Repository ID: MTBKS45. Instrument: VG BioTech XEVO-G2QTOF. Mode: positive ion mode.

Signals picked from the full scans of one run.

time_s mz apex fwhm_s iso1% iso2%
275 207.138 4.5e2 2 - -
275 130.966 5.6e2 1 - -
275 409.177 3.5e2 1 - -
276 171.992 3.0e2 2 - -
276 648.126 3.4e2 1 - -
277 335.058 4.6e2 1 - -
277 169.977 3.0e2 1 - -
277 207.103 3.3e2 1 - -
277 128.950 3.6e2 2 - -
278 388.156 3.8e2 1 - -
278 231.049 3.5e2 1 - -
278 207.101 4.0e2 3 - -
278 409.091 4.0e2 2 - -
278 416.264 2.9e2 1 - -
278 130.967 6.6e2 2 - -
278 182.985 3.7e2 4 - -
278 409.165 3.0e2 1 - -
279 161.095 3.3e2 2 - -
279 112.018 4.2e2 4 - -
279 199.989 3.3e2 3 - -
279 425.121 2.9e2 3 - -
279 158.003 5.6e2 1 - -
279 502.169 5.3e2 2 - -
279 237.120 2.9e2 1 - -
280 207.099 3.3e2 1 - -
280 209.154 3.5e2 0 - -
280 610.211 2.9e2 3 - -
280 647.119 6.8e2 2 - -
280 207.140 4.3e2 1 - -
280 631.140 3.2e2 1 - -
281 592.168 3.2e2 1 - -
281 335.060 2.8e2 2 - -
281 559.192 3.0e2 1 - -
281 1202.399 5.7e2 2 - -
281 592.180 5.5e2 1 - -
281 638.241 3.8e2 2 - -
281 336.143 3.2e2 1 - -
281 1202.373 3.9e2 1 - -
281 1203.393 3.5e2 2 - -
282 541.187 4.5e2 2 - -
282 631.136 3.5e2 1 - -
282 189.128 2.9e2 1 - -
282 559.202 3.0e2 2 - -
282 647.124 6.5e2 6 - -
282 171.151 3.4e2 2 - -
283 192.066 5.2e2 3 - -
283 169.979 3.0e2 2 - -
283 112.021 3.8e2 1 - -
283 113.963 3.6e2 4 - -
284 171.994 3.2e2 2 - -
284 207.102 3.0e2 1 - -
284 128.951 3.5e2 2 - -
284 576.184 3.4e2 1 - -
285 187.112 3.1e2 1 - -
285 159.963 3.4e2 1 - -
285 158.002 4.3e2 2 - -
285 199.986 3.0e2 2 - -
285 171.150 2.9e2 2 - -
286 205.123 4.8e2 2 - -
286 610.203 3.9e2 1 - -
286 182.985 5.9e2 3 - -
288 236.167 3.5e2 2 - -
288 156.966 2.9e2 1 - -
288 158.004 3.9e2 1 - -
288 199.987 4.0e2 1 - -
288 112.017 5.2e2 3 - -
288 575.174 5.2e2 1 - -
289 199.990 2.9e2 0 - -
289 209.153 3.4e2 1 - -
289 141.956 3.4e2 1 - -
289 207.067 3.8e2 1 - -
289 112.019 3.7e2 1 - -
290 158.005 5.0e2 2 - -
290 154.990 3.0e2 2 - -
290 128.951 3.4e2 3 - -
290 169.975 2.8e2 1 - -
290 171.149 3.0e2 1 - -
290 457.207 2.7e2 1 - -
290 199.990 3.9e2 1 - -
291 154.992 3.6e2 1 - -
291 141.960 5.7e2 1 - -
292 141.957 4.3e2 0 - -
292 159.965 3.4e2 0 - -
292 163.111 2.8e2 2 - -
293 169.976 3.6e2 3 - -
293 161.095 3.0e2 1 - -
294 191.146 4.0e2 1 - -
294 575.176 5.7e2 1 - -
294 647.134 3.1e2 1 - -
295 649.281 3.6e2 2 - -
295 154.990 3.6e2 1 - -
295 182.985 4.2e2 3 - -
295 128.951 5.4e2 1 - -
295 130.008 2.8e2 1 - -
295 236.169 3.5e2 7 - -
296 647.136 3.2e2 1 - -
296 179.108 2.8e2 2 - -
296 747.327 4.7e2 3 - -
296 182.982 4.1e2 3 - -
296 631.148 3.6e2 2 - -
